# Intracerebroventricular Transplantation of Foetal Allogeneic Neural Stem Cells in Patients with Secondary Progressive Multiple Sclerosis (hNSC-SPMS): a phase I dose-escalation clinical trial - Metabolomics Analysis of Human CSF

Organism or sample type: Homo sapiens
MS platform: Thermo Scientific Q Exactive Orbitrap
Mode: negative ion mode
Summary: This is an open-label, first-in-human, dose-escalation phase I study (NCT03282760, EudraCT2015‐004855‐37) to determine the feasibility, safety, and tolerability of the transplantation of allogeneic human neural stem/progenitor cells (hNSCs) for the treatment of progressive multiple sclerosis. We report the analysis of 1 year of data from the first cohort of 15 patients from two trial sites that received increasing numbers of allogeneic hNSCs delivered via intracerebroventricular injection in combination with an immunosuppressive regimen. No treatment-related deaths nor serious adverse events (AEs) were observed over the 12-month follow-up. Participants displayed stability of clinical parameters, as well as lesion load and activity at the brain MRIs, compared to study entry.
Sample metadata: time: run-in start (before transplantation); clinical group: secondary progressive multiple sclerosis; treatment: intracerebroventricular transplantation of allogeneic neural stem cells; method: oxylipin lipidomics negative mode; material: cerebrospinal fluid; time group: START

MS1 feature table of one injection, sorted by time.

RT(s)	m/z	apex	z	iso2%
307	347.0110	2.7e5	1	11
307	232.9243	2.4e5	-	-
307	539.0931	2.3e5	1	31
307	350.9696	1.7e5	1	14
307	418.9591	1.7e5	1	19
307	465.0558	1.5e5	1	58
307	602.0889	1.5e5	1	31
307	274.9717	1.4e5	-	-
307	507.0017	1.2e5	1	-
307	699.0761	1.1e5	1	49
307	491.0902	1.0e5	1	-
307	731.0664	1.0e5	1	48
307	305.9633	1.0e5	-	-
307	393.0166	8.5e4	1	21
307	653.0862	8.1e4	1	29
307	643.1411	7.5e4	1	39
307	581.0476	6.1e4	-	-
307	561.0566	5.5e4	1	-
307	527.0206	5.0e4	1	-
307	448.0480	4.5e4	-	-
307	499.0432	4.4e4	-	-
307	123.0551	4.3e4	-	-
307	389.0583	3.9e4	-	-
307	627.1088	3.9e4	1	-
307	641.0158	3.9e4	1	47
307	576.9985	3.8e4	-	-
307	317.0184	3.6e4	-	-
307	223.3739	3.3e4	-	-
307	606.9996	3.0e4	-	-
307	233.9239	3.0e4	-	-
307	615.1097	2.7e4	1	-
307	342.9600	2.7e4	-	-
307	471.0249	2.6e4	-	-
307	320.9770	2.4e4	-	-
307	239.4434	2.3e4	-	-
307	563.0354	2.2e4	-	-
307	534.0214	2.2e4	-	-
307	380.9976	2.0e4	-	-
307	238.6726	1.9e4	-	-
307	112.9842	2.4e5	-	-
307	635.0369	1.7e5	1	75
307	645.0659	1.6e5	1	39
307	667.0480	1.3e5	1	36
307	647.1090	1.1e5	1	64
307	623.1257	8.4e4	1	22
307	306.9608	7.5e4	-	-
307	701.4271	6.4e4	1	-
307	725.3231	5.4e4	1	-
307	490.9978	4.3e4	-	-
307	698.2867	4.1e4	-	-
307	539.0122	3.9e4	1	-
307	611.1328	3.8e4	1	-
307	691.3985	3.2e4	-	-
307	222.6796	3.1e4	-	-
307	316.0568	3.0e4	-	-
307	639.1266	2.9e4	-	-
307	713.0533	2.9e4	1	-
307	638.1255	2.6e4	-	-
307	700.9824	2.6e4	1	-
307	275.9711	2.6e4	-	-
307	739.3384	2.6e4	-	-
307	662.0564	2.3e4	-	-
307	447.0812	2.2e4	-	-
307	651.1050	2.2e4	-	-
307	234.9212	2.1e4	-	-
307	164.8181	2.0e4	-	-
307	268.9427	1.9e4	-	-
308	659.0270	1.4e5	1	43
308	315.0579	1.4e5	-	-
308	525.0416	3.3e4	-	-
308	107.0237	2.9e4	-	-
308	317.0544	2.6e4	-	-
308	204.9398	2.5e4	-	-
308	257.2121	2.0e4	-	-
309	369.1409	8.7e4	1	-
309	415.1464	3.3e4	-	-
309	583.2562	1.0e5	1	-
309	333.1380	7.8e4	1	-
309	505.3020	2.4e4	-	-
310	613.0753	6.1e4	1	33
310	553.0361	3.2e4	1	-
311	375.0246	6.3e4	1	22
311	357.0139	3.1e5	1	-
311	431.1232	4.5e4	1	-
311	573.0906	3.8e4	1	53
311	477.3696	2.3e4	-	-
312	633.0574	2.0e4	-	-
312	523.0620	2.5e5	1	29
312	597.0808	1.9e5	1	32
312	643.0861	6.0e4	1	30
312	559.0384	3.9e4	1	65
312	569.0673	3.6e4	1	-
312	373.0630	1.7e5	-	-
312	271.2279	6.9e4	1	-
313	531.3173	5.1e4	1	-
314	733.1369	1.0e5	1	43
314	723.1078	2.7e4	1	75
314	363.2212	1.3e5	1	-
314	351.2211	6.5e4	1	-
314	116.9195	2.6e4	-	-
314	127.0864	2.3e4	-	-
315	372.0658	2.5e5	-	-
315	374.0635	3.6e4	-	-
315	302.0225	2.3e4	-	-
315	573.0903	7.4e4	-	-
316	360.0094	3.1e4	-	-
316	519.1032	1.1e5	-	-
316	248.9601	6.7e4	-	-
317	301.0408	2.4e5	-	-
317	359.0108	2.2e5	-	-
317	221.0484	2.1e5	-	-
317	626.1674	1.9e5	-	-
317	157.0972	8.2e4	-	-
317	127.0500	1.8e5	-	-
317	242.0385	1.7e5	-	-
317	639.1818	1.4e5	1	-
317	243.0352	1.4e5	-	-
317	103.0386	1.1e5	-	-
317	225.7566	8.3e4	-	-
317	210.0659	7.6e4	-	-
317	159.0651	7.3e4	-	-
318	222.6851	3.0e5	-	-
318	167.0191	1.9e5	-	-
318	150.9876	1.8e5	-	-
318	165.2603	1.5e5	-	-
318	192.9803	9.9e4	-	-
318	206.9960	3.0e5	-	-
318	223.3786	2.3e5	-	-
318	239.6708	2.2e5	-	-
318	164.8181	1.8e5	-	-
318	627.1660	1.8e5	-	-
318	223.6770	1.7e5	-	-
318	729.1787	1.3e5	-	-
318	607.4700	1.1e5	-	-
318	282.9944	1.0e5	-	-
318	118.9610	9.4e4	-	-
318	133.0677	9.2e4	-	-
318	657.1582	9.0e4	-	-
318	598.1302	7.2e4	-	-
318	171.0265	9.0e4	-	-
318	507.0303	8.0e4	-	-
319	321.2099	2.5e5	-	-
319	136.0467	2.5e5	-	-
319	599.1139	1.7e5	-	-
319	531.0459	1.3e5	-	-
319	326.1872	1.3e5	-	-
319	535.0973	9.3e4	-	-
319	389.0576	8.5e4	-	-
319	395.2465	7.9e4	-	-
319	126.0548	6.8e4	-	-
319	106.0396	6.4e4	-	-
319	391.0190	2.4e5	-	-
319	553.1094	2.0e5	1	-
319	568.0891	1.4e5	-	-
319	391.0736	1.4e5	-	-
319	659.0268	8.9e4	1	-
319	656.1597	1.2e5	-	-
319	449.3117	1.1e5	-	-
319	495.0485	1.1e5	-	-
320	569.0853	1.1e5	-	-
320	312.5063	8.1e4	-	-
320	731.0673	7.3e4	1	-
320	731.1766	6.1e4	-	-
320	316.0575	6.0e4	-	-
320	650.0893	4.1e4	-	-
320	494.0698	3.9e4	-	-
320	567.0881	2.6e5	-	-
320	431.0325	1.8e5	-	-
320	575.0697	7.1e4	-	-
320	317.1060	7.0e4	-	-
320	381.0531	6.1e4	-	-
320	651.0857	5.5e4	-	-
320	225.3767	5.5e4	-	-
320	171.1017	5.2e4	-	-
320	180.9722	5.2e4	-	-
320	240.6642	4.3e4	-	-
320	173.0810	3.0e4	-	-
320	238.6780	2.4e5	-	-
320	225.0074	1.9e5	-	-
320	433.0108	1.4e5	-	-
320	511.2335	6.8e4	-	-
320	145.0493	4.6e4	-	-
320	577.0679	4.6e4	-	-
320	435.0081	4.0e4	-	-
320	131.0701	3.1e4	-	-
321	595.1011	1.2e5	1	-
321	451.0227	7.5e4	-	-
321	436.0825	6.4e4	-	-
321	129.0544	6.4e4	-	-
321	299.2587	5.1e4	-	-
321	505.0515	4.4e4	-	-
321	433.0295	3.7e4	-	-
321	160.8917	3.5e4	-	-
321	159.8928	3.1e4	-	-
321	241.2166	3.0e4	-	-
321	744.1403	3.3e4	-	-
321	210.0701	2.4e4	-	-
322	301.0230	2.1e5	-	-
322	557.0589	4.3e4	-	-
322	301.0054	3.2e4	-	-
